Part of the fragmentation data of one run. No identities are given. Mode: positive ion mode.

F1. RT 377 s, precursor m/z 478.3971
476.2545 [100]
278.2068 [25]
442.2919 [20]

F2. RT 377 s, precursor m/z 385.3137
349.2343 [100]
235.1290 [29]
350.2391 [21]
249.1456 [9]
351.2380 [6]
236.1344 [5]
265.1330 [5]
141.0573 [5]
253.1449 [5]
265.1783 [5]
234.9060 [5]
309.1860 [4]
331.2184 [4]
383.2742 [4]

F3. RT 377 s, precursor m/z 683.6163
301.1811 [100]
288.9256 [80]
307.1462 [67]
526.2675 [62]
321.2494 [61]
478.2740 [61]
522.8224 [59]
325.1843 [56]
625.8652 [56]
683.6117 [56]
598.3439 [55]
503.2585 [51]
653.3134 [51]
107.0841 [48]

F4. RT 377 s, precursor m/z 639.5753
637.3865 [100]
553.3135 [44]
637.4618 [44]
264.9322 [43]
297.1443 [42]
375.2070 [42]
278.2155 [41]
267.0609 [39]
295.1104 [39]
314.9787 [38]
349.2407 [38]
185.1132 [38]
382.1532 [38]
519.1347 [38]

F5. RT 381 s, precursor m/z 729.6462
377.2290 [100]
378.2334 [34]
727.4620 [25]
235.1293 [17]
259.1690 [14]
347.1810 [13]
359.2183 [12]
275.1575 [12]
377.2804 [9]
345.2052 [8]
327.1918 [8]
221.1139 [8]
348.1846 [8]
387.2103 [7]

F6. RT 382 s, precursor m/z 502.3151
470.1535 [100]
246.9609 [60]
471.1601 [30]
192.1003 [24]
263.9866 [20]
156.0387 [15]
164.1052 [14]
200.0491 [12]
472.1602 [11]
211.0674 [10]
188.0647 [10]
191.0709 [10]
247.9669 [10]
264.9915 [9]

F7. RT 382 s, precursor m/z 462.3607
460.2217 [100]
278.2123 [82]
385.2592 [65]
378.2421 [56]
278.2737 [54]
337.1579 [54]
149.0618 [51]
222.0497 [51]
392.1437 [51]
121.0608 [50]
224.0675 [50]
329.0418 [47]
411.1151 [46]
404.6975 [45]

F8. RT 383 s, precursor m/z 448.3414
446.2350 [100]
420.2272 [91]
197.0352 [61]
446.2037 [40]
416.4331 [39]
111.1262 [37]
223.1658 [36]
362.1562 [36]
163.1094 [34]
169.0659 [34]
183.0722 [34]
161.0550 [34]
187.0100 [33]
195.0703 [33]

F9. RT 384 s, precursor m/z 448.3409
446.2412 [100]
420.2298 [62]
174.0670 [55]
189.0972 [54]
367.1831 [53]
197.0957 [50]
297.7784 [50]
175.1107 [46]
280.1618 [46]
446.1678 [43]
134.1028 [41]
181.0368 [39]
306.9747 [39]
148.0757 [37]

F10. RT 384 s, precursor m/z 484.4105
452.2558 [100]
453.2584 [59]
454.2537 [40]
246.0870 [27]
179.0694 [15]
182.0715 [15]
455.2542 [15]
215.0450 [12]
210.1157 [12]
481.2417 [9]
435.2458 [8]
210.0620 [8]
135.0769 [8]
164.1055 [8]

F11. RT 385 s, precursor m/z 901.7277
462.2375 [100]
463.2395 [31]
464.2339 [26]
465.2380 [11]
476.2246 [3]

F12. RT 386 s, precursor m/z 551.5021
549.3146 [100]
465.2410 [78]
548.3185 [76]
171.0585 [71]
221.1195 [65]
341.2141 [58]
425.2151 [58]
361.6715 [55]
249.1367 [54]
253.1887 [54]
473.1598 [53]
223.1360 [52]
186.0849 [50]
290.1388 [50]

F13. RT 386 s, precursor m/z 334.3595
312.1278 [100]
205.0860 [97]
300.9147 [93]
250.1144 [86]
326.0562 [86]
200.0284 [81]
275.9945 [79]
194.0405 [78]
312.1749 [78]
159.1240 [71]
240.2757 [71]
265.1584 [69]
299.2361 [69]
332.3268 [69]

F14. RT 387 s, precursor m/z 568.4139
278.0568 [100]
242.0760 [61]
223.0152 [52]
280.0487 [42]
260.1731 [36]
394.1050 [36]
486.2613 [33]
266.0762 [33]
338.0693 [29]
264.0548 [27]
422.2303 [27]
279.0541 [24]
139.0392 [24]
178.0217 [23]

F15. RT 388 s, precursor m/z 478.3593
278.2075 [100]
223.0128 [33]
278.2360 [24]
476.2690 [21]
279.2124 [20]
462.2133 [16]
377.8936 [14]
400.2385 [14]
254.2251 [14]
475.2831 [14]
460.2520 [13]
207.1756 [13]
434.2663 [13]
346.1237 [13]

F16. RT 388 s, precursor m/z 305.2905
273.1833 [100]
303.1895 [76]
274.1852 [29]
245.1863 [19]
255.1619 [18]
277.2190 [17]
287.2043 [17]
275.1887 [16]
135.0793 [15]
228.2354 [12]
232.1144 [12]
132.0874 [12]
107.0860 [11]
157.1000 [11]

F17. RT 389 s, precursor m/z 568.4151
278.0528 [100]
280.0554 [57]
242.0792 [53]
338.0766 [53]
206.0161 [51]
422.2250 [51]
148.0357 [47]
340.0799 [45]
385.0874 [39]
550.5875 [38]
179.1492 [36]
226.9574 [33]
353.1041 [32]
296.0679 [32]

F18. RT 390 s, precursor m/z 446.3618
443.3320 [100]
285.1197 [89]
145.1032 [86]
420.7037 [86]
316.7219 [78]
429.3631 [76]
307.1216 [70]
403.4178 [70]
358.7529 [69]
289.2198 [68]
393.1098 [68]
271.1834 [65]
403.8735 [65]

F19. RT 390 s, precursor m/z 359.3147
137.0594 [100]
277.1810 [93]
278.1800 [74]
309.2034 [61]
341.1705 [46]
215.0376 [44]
246.1062 [44]
200.1216 [39]
213.2382 [38]
217.0907 [37]
220.9423 [37]
300.2217 [37]
321.1173 [37]
249.1151 [36]

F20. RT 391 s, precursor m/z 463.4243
219.0940 [100]
244.9710 [42]
461.2462 [40]
179.0017 [38]
134.0970 [37]
180.9987 [33]
242.9736 [29]
461.2857 [27]
436.2760 [25]
171.0120 [23]
196.0248 [23]
402.2716 [22]
109.0969 [22]
278.1544 [22]

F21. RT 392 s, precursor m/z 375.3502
373.1986 [100]
259.1608 [92]
221.1150 [84]
373.2923 [74]
331.1808 [64]
342.2388 [60]
360.2120 [50]
151.0372 [49]
276.1740 [47]
335.1951 [47]
249.0741 [46]
359.2170 [46]
283.0805 [44]
185.0940 [43]

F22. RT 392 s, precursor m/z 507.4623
504.2506 [100]
505.2504 [95]
342.1517 [81]
360.1596 [61]
164.1101 [38]
381.1779 [38]
294.1732 [36]
217.0555 [31]
320.8498 [31]
249.1401 [30]
231.0609 [29]
211.0963 [29]
228.0733 [29]
279.1639 [28]

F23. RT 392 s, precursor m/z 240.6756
218.1315 [100]
225.1451 [86]
204.1192 [68]
162.9728 [62]
225.1708 [61]
158.0692 [60]
211.1281 [60]
121.0717 [58]
237.0974 [57]
204.0787 [56]
129.0636 [55]
213.0013 [55]
159.0614 [54]
180.0799 [54]

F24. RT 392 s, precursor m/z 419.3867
392.2320 [100]
293.1363 [44]
348.2483 [36]
217.1903 [35]
172.0700 [31]
269.1001 [31]
95.0844 [30]
169.0414 [30]
312.1738 [29]
226.1003 [29]
333.1497 [29]
180.1013 [28]
267.0899 [27]
292.1949 [27]

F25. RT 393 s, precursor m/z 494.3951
458.2946 [100]
250.0830 [71]
222.0643 [67]
287.1556 [67]
403.2014 [67]
109.0614 [64]
462.2261 [64]
207.1800 [63]
210.1144 [58]
225.0930 [58]
275.1754 [58]
350.8520 [58]
325.2411 [57]
480.9825 [57]

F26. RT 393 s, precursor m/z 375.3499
359.2126 [100]
313.2009 [57]
217.1214 [56]
259.1599 [54]
244.0967 [51]
360.2272 [50]
146.0345 [49]
209.1176 [44]
267.7307 [42]
289.1754 [42]
275.1787 [40]
195.1341 [39]
279.2003 [39]
323.0523 [38]

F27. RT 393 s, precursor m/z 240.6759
225.1443 [100]
154.1092 [84]
218.1372 [67]
227.1395 [49]
111.0821 [47]
182.0906 [47]
211.1293 [46]
225.1028 [44]
226.1540 [43]
204.1212 [41]
203.1416 [40]
235.2747 [40]
236.1098 [40]
140.0969 [39]

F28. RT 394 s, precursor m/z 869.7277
446.2426 [100]
448.2397 [30]
447.2457 [21]
449.2421 [9]

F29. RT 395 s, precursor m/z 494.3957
419.1939 [100]

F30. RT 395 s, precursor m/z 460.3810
377.1860 [100]
315.1724 [89]
431.2198 [88]
388.8523 [85]
409.0396 [82]
206.9910 [77]
399.6693 [73]
171.0326 [67]
430.1833 [66]
287.1016 [63]
368.6714 [61]
420.1931 [61]
458.2874 [59]
431.0587 [57]

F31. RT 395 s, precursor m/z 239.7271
225.1421 [100]
204.1190 [93]
109.1030 [40]
207.9712 [37]
192.1080 [36]
174.0801 [36]
150.1263 [35]
218.1330 [33]
221.0869 [33]
227.1245 [33]
151.0860 [33]
166.1052 [33]
167.0770 [33]
163.9846 [31]

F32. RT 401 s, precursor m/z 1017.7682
520.2458 [100]
522.2426 [34]
521.2477 [29]
523.2452 [8]

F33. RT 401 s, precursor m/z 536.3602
534.3387 [100]
270.1620 [95]
332.2292 [88]
479.0693 [83]
328.2266 [82]
375.3185 [82]
534.2571 [82]
328.1365 [73]
410.1797 [73]
527.2673 [73]
304.1093 [70]
179.0880 [68]
237.1495 [68]
418.1771 [68]

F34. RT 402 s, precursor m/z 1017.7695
520.2460 [100]
522.2435 [47]
521.2479 [43]
523.2452 [15]
520.9999 [2]

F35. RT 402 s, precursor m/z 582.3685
580.2646 [100]
312.1855 [89]
432.1945 [74]
294.1721 [52]
476.1896 [44]
262.1492 [43]
434.1979 [43]
426.1884 [34]
414.2274 [33]
536.1976 [30]
187.0809 [29]
369.1456 [29]
174.0226 [28]
338.1084 [28]

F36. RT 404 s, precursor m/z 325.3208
285.2778 [100]
277.1762 [87]
270.1005 [70]
141.0927 [69]
257.1046 [67]
269.2327 [63]
291.2294 [63]
323.2533 [63]
285.0760 [61]
312.6698 [61]
289.1270 [60]
252.0853 [57]
283.8813 [57]
292.1890 [56]

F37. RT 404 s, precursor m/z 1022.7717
522.2421 [100]
520.2437 [100]
521.2467 [70]
523.2441 [45]
524.2459 [6]

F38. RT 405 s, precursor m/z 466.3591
464.2352 [100]
463.2552 [87]
210.1128 [43]
182.1168 [24]
416.2796 [12]
150.0891 [11]
192.1064 [10]
183.1225 [9]
122.0964 [7]
190.0537 [7]
228.1214 [7]
189.0492 [6]
197.0960 [6]
211.1156 [6]

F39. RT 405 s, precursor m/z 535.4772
332.2168 [100]
237.1449 [94]
464.2973 [65]
350.2303 [29]
310.2327 [24]
503.3106 [22]
464.2350 [21]
465.2970 [20]
238.1463 [16]
222.1210 [15]
523.2681 [15]
518.3595 [14]
377.4107 [14]
209.1179 [14]

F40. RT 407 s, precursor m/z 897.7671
460.2602 [100]
462.2572 [33]
461.2624 [27]
463.2589 [6]

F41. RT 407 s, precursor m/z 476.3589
474.3441 [100]
473.3463 [64]
474.2343 [30]
222.0764 [29]
439.2816 [27]
342.1523 [25]
386.1579 [25]
242.1920 [24]
235.0888 [22]
459.2710 [22]
245.1613 [21]
428.8642 [21]
434.2832 [21]
394.6615 [19]

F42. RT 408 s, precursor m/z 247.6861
163.1462 [100]
241.1163 [76]
232.1096 [72]
239.1168 [68]
240.1157 [64]
145.9577 [58]
223.1049 [58]
209.0015 [56]
245.0959 [54]
181.1596 [53]
211.0559 [47]
213.1822 [45]
117.0726 [45]
165.0593 [45]

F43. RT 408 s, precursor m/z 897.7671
460.2600 [100]
462.2572 [29]
461.2624 [27]
463.2588 [7]

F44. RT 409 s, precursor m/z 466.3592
463.2591 [100]
464.2569 [46]
210.1134 [5]
462.2538 [4]
182.1156 [3]
160.0744 [3]
409.1971 [3]
344.9294 [3]
459.8000 [3]
450.2546 [3]
248.9643 [2]
386.1541 [2]
387.2223 [2]
209.0834 [2]

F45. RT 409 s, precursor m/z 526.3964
460.2598 [100]
462.2584 [50]
524.2183 [33]
344.1509 [33]
461.2594 [26]
183.0210 [25]
523.2385 [18]
478.2160 [14]
523.2908 [12]
262.0606 [12]
111.0445 [10]
260.0671 [9]
272.8800 [9]
378.2267 [9]

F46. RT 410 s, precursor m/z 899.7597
460.2591 [100]
462.2507 [31]
461.2627 [24]
463.2547 [7]
464.2365 [4]

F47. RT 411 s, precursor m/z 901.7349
462.2416 [100]
460.2585 [96]
464.2345 [35]
461.2614 [29]
463.2461 [25]
465.2395 [10]

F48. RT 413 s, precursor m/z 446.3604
444.2297 [100]
390.2153 [18]
416.2747 [17]
446.3575 [15]
148.0745 [14]
394.2861 [14]
156.0395 [13]
143.0445 [13]
258.2767 [13]
323.7503 [13]
201.0543 [12]
207.1744 [12]
289.2027 [12]
429.1938 [12]

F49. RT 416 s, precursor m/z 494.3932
466.2360 [100]
147.0430 [23]
492.2910 [23]
492.2403 [14]
176.0708 [13]
155.0247 [12]
183.0192 [12]
164.0681 [11]
466.3041 [11]
370.2349 [11]
417.2990 [10]
378.2300 [8]
96.0649 [8]
389.1827 [8]

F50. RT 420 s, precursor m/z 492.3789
176.0786 [100]
193.0691 [81]
214.1106 [81]
386.1891 [81]
107.0490 [77]
448.4914 [76]
186.0508 [69]
180.1066 [68]
382.2732 [68]
288.9212 [66]
448.8327 [66]
474.2299 [66]
250.1429 [64]
286.2462 [64]

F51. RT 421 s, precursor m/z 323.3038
294.2786 [100]
221.1128 [32]
195.7852 [7]
139.0862 [6]
161.1334 [6]
198.1896 [6]
252.2432 [6]
182.1471 [5]
184.1724 [5]
199.1600 [5]
147.0800 [5]
163.1476 [5]
186.1486 [5]
189.1631 [5]

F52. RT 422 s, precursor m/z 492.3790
448.2010 [100]
149.0558 [98]
288.9289 [86]
419.1788 [86]
434.2254 [86]
281.2558 [84]
348.2782 [81]
122.0568 [79]
291.1281 [79]
182.9187 [77]
423.1397 [75]
443.7428 [75]
111.1158 [74]
238.1404 [74]

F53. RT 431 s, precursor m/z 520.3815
235.1288 [100]
215.1107 [99]
518.3702 [93]
106.0490 [77]
518.3029 [72]
477.2816 [70]
111.0404 [69]
265.1460 [64]
314.2553 [62]
416.8562 [61]
168.0691 [58]
386.2875 [57]
413.3375 [57]
517.2910 [57]

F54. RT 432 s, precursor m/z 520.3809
518.3730 [100]
382.9470 [87]
237.1435 [77]
164.0690 [73]
360.9913 [70]
490.6975 [69]
409.1691 [68]
457.1545 [68]
461.2350 [66]
415.8451 [65]
179.1068 [63]
258.0787 [62]
348.2765 [62]
441.2692 [62]

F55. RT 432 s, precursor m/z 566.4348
474.2352 [100]
536.2522 [89]
226.9498 [84]
564.3785 [82]
294.1814 [68]
412.2700 [68]
253.1005 [67]
295.2266 [63]
351.6879 [63]
384.8963 [63]
447.9526 [63]
391.1832 [61]
166.0963 [58]
179.0695 [58]

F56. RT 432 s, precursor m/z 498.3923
468.2338 [100]
495.5620 [79]
495.2418 [61]
147.0439 [59]
165.0517 [46]
183.0228 [46]
226.9511 [46]
361.1501 [43]
496.3289 [40]
137.0592 [39]
250.1054 [39]
455.8239 [38]
196.0973 [37]
174.0306 [35]

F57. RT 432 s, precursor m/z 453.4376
422.2450 [100]
351.1918 [52]
124.0920 [51]
108.0892 [50]
415.0096 [50]
165.0466 [49]
438.2594 [49]
325.2130 [48]
339.2473 [48]
198.0862 [47]
241.1868 [47]
292.8962 [47]
184.0967 [46]
406.2470 [46]

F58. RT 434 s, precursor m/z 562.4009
275.9915 [100]
433.3383 [98]
446.7738 [98]
137.0126 [91]
178.0935 [91]
226.9568 [91]
301.1773 [88]
237.1158 [86]
245.0647 [86]
362.9178 [84]
411.2401 [82]
294.9427 [77]
375.1372 [77]
534.3129 [77]

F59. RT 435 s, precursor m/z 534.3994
532.3126 [100]
532.3837 [62]
531.3848 [60]
452.8507 [59]
482.8919 [57]
230.0609 [55]
280.1989 [50]
311.1271 [50]
333.2383 [50]
425.9149 [50]
350.8934 [49]
466.1233 [49]
221.1819 [48]
267.1356 [48]

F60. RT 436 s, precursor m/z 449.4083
447.2502 [100]
161.0779 [65]
181.0880 [62]
148.0808 [61]
288.9254 [59]
361.1953 [57]
208.9424 [56]
210.1092 [56]
378.9236 [54]
388.8959 [53]
417.2621 [53]
211.1166 [51]
382.2569 [51]
349.1661 [49]

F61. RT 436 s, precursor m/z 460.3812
458.2415 [100]
458.2801 [26]
356.1832 [14]
210.0712 [13]
339.1254 [13]
413.0739 [13]
440.3763 [13]
218.9032 [13]
340.1466 [12]
247.0809 [12]
224.0906 [12]
264.8055 [12]
392.8742 [12]
93.0772 [12]

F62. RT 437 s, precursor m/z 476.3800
438.2326 [100]
207.1457 [74]
167.0643 [70]
118.1276 [60]
221.0515 [60]
317.2247 [59]
344.1720 [59]
473.3462 [59]
392.2814 [57]
397.2468 [57]
161.0601 [55]
415.2281 [55]
442.7160 [55]
202.0449 [54]

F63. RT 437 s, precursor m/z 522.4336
462.2756 [100]
464.2737 [34]
520.2365 [34]
463.2760 [33]
465.2664 [20]
420.2325 [9]
509.4148 [8]
145.0983 [8]
360.1521 [7]
462.3803 [7]
486.3282 [7]
254.9554 [7]
427.3100 [7]
136.0848 [7]

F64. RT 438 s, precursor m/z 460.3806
458.2462 [100]
271.0882 [95]
228.1033 [93]
183.0155 [86]
227.0887 [79]
261.2109 [79]
292.0656 [79]
343.2315 [79]
259.0800 [77]
444.7741 [77]
289.2636 [75]
356.8633 [75]
365.9680 [75]
210.1059 [74]

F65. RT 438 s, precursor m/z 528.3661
525.2977 [100]
526.2979 [56]
496.2032 [52]
465.2745 [50]
164.0668 [33]
492.2479 [31]
424.2472 [22]
370.9445 [22]
524.2853 [19]
498.1924 [18]
186.0497 [18]
164.0944 [17]
246.1280 [17]
187.0352 [17]

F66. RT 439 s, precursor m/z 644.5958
419.2858 [100]
431.3244 [76]
475.3093 [49]
432.3260 [38]
420.2955 [36]
348.2847 [26]
476.3165 [21]
414.7058 [18]
474.8979 [18]
346.2414 [17]
477.3188 [15]
255.0988 [15]
360.1602 [15]
596.2773 [15]

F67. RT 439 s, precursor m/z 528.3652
525.2955 [100]
526.2944 [93]
496.2004 [73]
424.2477 [61]
498.1967 [31]
455.1489 [29]
107.0903 [28]
514.3539 [25]
239.0195 [24]
69.0307 [23]
278.2124 [23]
456.0917 [23]
480.2419 [22]
254.1082 [21]

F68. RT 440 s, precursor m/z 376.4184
264.1361 [100]
106.0674 [98]
222.1686 [92]
312.1249 [83]
221.1140 [75]
252.1045 [73]
255.2336 [73]
151.1107 [72]
333.7036 [72]
111.1159 [67]
305.1759 [64]
359.2319 [62]
374.2366 [62]
193.9107 [61]

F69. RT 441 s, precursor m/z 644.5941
419.2849 [100]
431.3257 [75]
420.2994 [56]
348.2917 [36]
432.3271 [31]
626.4166 [29]
476.3295 [28]
593.6131 [27]
475.3200 [26]
327.1825 [25]
610.5792 [24]
320.9430 [23]
641.3547 [23]
519.4977 [22]

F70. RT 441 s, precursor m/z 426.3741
346.1948 [100]
149.0972 [92]
165.0647 [90]
262.0706 [85]
337.2278 [77]
279.1910 [73]
424.2648 [70]
165.0211 [68]
203.1222 [68]
270.9838 [68]
207.0659 [65]
237.1468 [65]
384.1858 [65]
385.1816 [65]

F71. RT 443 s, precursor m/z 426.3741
139.0699 [100]
348.2968 [98]
242.0714 [92]
424.1553 [89]
335.1903 [85]
424.2004 [85]
144.0816 [83]
372.7366 [83]
377.2717 [83]
381.1929 [81]
424.3152 [81]
288.9120 [79]
347.2727 [75]
352.7222 [75]

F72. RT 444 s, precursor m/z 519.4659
235.0928 [100]
462.2763 [16]
284.1127 [12]
517.3582 [11]
441.2147 [10]
302.1244 [10]
479.3481 [10]
164.1199 [10]
236.1456 [10]
501.3564 [10]
471.8456 [9]
360.8097 [9]
508.2617 [8]
264.1424 [8]

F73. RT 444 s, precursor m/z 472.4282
436.0515 [100]
441.2607 [80]
360.1109 [68]
339.9624 [67]
409.2494 [67]
203.0965 [64]
399.2284 [64]
147.0753 [59]
284.9517 [58]
175.1478 [55]
232.1420 [55]
372.8556 [55]
462.7787 [55]
296.1297 [54]

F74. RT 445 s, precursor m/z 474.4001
472.3033 [100]
438.3022 [13]
472.2531 [12]
472.5764 [11]
395.2034 [10]
373.1322 [10]
336.0920 [10]
420.2304 [10]
458.2824 [10]
466.7336 [9]
226.9435 [9]
223.0947 [9]
360.8664 [9]
430.8734 [9]

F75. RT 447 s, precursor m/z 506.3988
392.3139 [100]
503.3399 [56]
504.3466 [49]
164.1038 [46]
192.1010 [37]
426.2625 [24]
292.2252 [21]
370.2628 [20]
449.3058 [19]
504.2901 [18]
330.2436 [17]
503.2637 [15]
398.2654 [15]
329.9447 [13]

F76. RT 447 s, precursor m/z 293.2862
160.1323 [100]
178.0113 [66]
202.0232 [47]
208.9338 [44]
180.1868 [41]
179.9598 [38]
194.9731 [37]
165.0516 [34]
291.1911 [34]
254.0953 [33]
188.9006 [32]
169.0117 [31]
265.1360 [30]
273.2149 [30]

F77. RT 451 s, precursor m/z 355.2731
323.1462 [100]
352.2173 [91]
157.0251 [78]
353.3183 [77]
263.1501 [72]
279.1936 [72]
281.1758 [66]
205.0233 [61]
296.1259 [61]
314.1382 [61]
200.0538 [59]
294.2099 [59]
342.1740 [59]
119.0853 [58]

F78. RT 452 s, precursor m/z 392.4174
293.2083 [100]
221.1746 [34]
355.1750 [19]
374.3015 [18]
294.2120 [17]
250.1778 [13]
276.1921 [10]
222.1774 [10]
264.1156 [10]
390.2283 [9]
284.2868 [9]
290.2143 [8]
164.1030 [8]
236.1656 [8]

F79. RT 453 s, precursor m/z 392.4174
293.2065 [100]
221.1734 [42]
250.1779 [28]
374.3034 [27]
236.1604 [16]
294.2109 [16]
276.1953 [15]
222.1778 [14]
238.1743 [13]
220.1677 [11]
178.1172 [10]
375.3061 [10]
277.1975 [8]
290.2068 [7]

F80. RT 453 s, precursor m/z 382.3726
120.0842 [100]
291.1788 [92]
242.8706 [90]
305.1476 [90]
271.1505 [86]
278.2804 [80]
116.1057 [78]
379.2484 [76]
268.0729 [75]
273.2580 [73]
175.9439 [71]
343.1836 [71]
380.2499 [71]
304.1890 [68]

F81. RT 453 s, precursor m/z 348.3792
290.2003 [100]
272.2952 [69]
175.0504 [66]
314.2056 [64]
163.1451 [54]
285.1398 [52]
301.2154 [52]
142.1564 [51]
249.1181 [51]
163.0764 [49]
213.0406 [48]
274.1303 [48]
280.9521 [47]
282.8965 [47]

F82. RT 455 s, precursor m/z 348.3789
139.0791 [100]
142.1629 [89]
247.1340 [89]
290.2050 [89]
169.0762 [79]
265.2103 [77]
184.9884 [75]
216.1739 [74]
288.8778 [72]
273.2973 [68]
334.3176 [68]
114.0863 [67]
181.1601 [67]
191.8351 [67]

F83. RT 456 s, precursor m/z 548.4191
439.2608 [100]
465.2516 [93]
453.1555 [82]
278.8915 [77]
447.9228 [77]
239.1423 [75]
399.8329 [75]
345.2103 [73]
465.1787 [70]
279.1573 [68]
235.1254 [67]
278.1443 [67]
546.3853 [67]
277.1844 [65]

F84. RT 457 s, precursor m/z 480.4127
302.1831 [100]
369.8418 [100]
140.9155 [92]
310.9481 [92]
419.3498 [88]
207.1773 [87]
216.1887 [87]
243.9354 [87]
276.9245 [87]
478.2514 [85]
174.0908 [83]
477.3027 [83]
330.1255 [81]
246.9153 [79]

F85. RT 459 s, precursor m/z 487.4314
235.0937 [100]
374.3015 [64]
485.2913 [34]
226.9462 [31]
293.2092 [29]
384.6501 [25]
375.2971 [24]
217.0854 [23]
158.9635 [23]
452.3044 [21]
354.0610 [21]
421.1974 [21]
149.0897 [20]
402.2155 [20]

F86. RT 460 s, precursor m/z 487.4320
293.2095 [100]
235.0913 [59]
294.2055 [27]
217.0780 [24]
248.0860 [24]
195.1009 [24]
484.7825 [18]
315.8584 [17]
374.4439 [16]
457.3287 [16]
375.1411 [16]
390.6518 [16]
400.4617 [16]
460.3334 [15]

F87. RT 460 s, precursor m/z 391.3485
248.1648 [100]
293.2063 [96]
262.1776 [51]
294.2115 [51]
389.2619 [48]
377.2251 [47]
249.1841 [39]
376.0705 [33]
250.1792 [31]
249.1339 [29]
222.1476 [27]
185.0968 [25]
370.1709 [25]
135.9294 [25]

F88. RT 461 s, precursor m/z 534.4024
532.3178 [100]
278.2069 [37]
408.2505 [37]
531.3835 [34]
293.2084 [33]
532.3784 [33]
429.3176 [31]
143.1421 [30]
157.1101 [28]
386.2687 [27]
422.2599 [27]
270.3189 [25]
259.9166 [25]
261.1884 [25]

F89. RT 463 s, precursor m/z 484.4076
386.2693 [100]
446.2887 [41]
387.2716 [36]
447.2912 [24]
148.0763 [22]
388.2741 [18]
184.0513 [13]
135.0802 [12]
354.2436 [11]
121.0653 [11]
150.0936 [10]
168.0412 [9]
481.2442 [8]
130.0639 [8]

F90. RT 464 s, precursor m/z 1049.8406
536.2743 [100]
538.2725 [36]
537.2780 [31]
539.2773 [21]
444.2394 [10]
386.2688 [9]
409.2538 [8]
235.1711 [7]
387.2729 [6]
829.1619 [6]
695.7807 [6]
293.2092 [6]
158.9660 [6]
409.1606 [6]

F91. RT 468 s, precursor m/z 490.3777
488.2880 [100]
293.2080 [81]
288.9198 [77]
487.3572 [71]
220.9395 [27]
488.1490 [27]
216.9180 [23]
453.3127 [23]
487.1033 [22]
294.2168 [22]
294.2600 [21]
254.1463 [21]
236.1305 [20]
131.0697 [20]

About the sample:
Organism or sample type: Cyanobacteria
Acquired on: maXis
Study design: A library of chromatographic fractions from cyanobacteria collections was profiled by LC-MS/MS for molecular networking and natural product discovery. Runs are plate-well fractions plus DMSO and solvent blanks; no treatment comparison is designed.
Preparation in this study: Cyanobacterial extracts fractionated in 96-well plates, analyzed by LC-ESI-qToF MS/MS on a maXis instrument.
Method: LC-ESI-qToF MS/MS, maXis
Title: Cyanobacteria
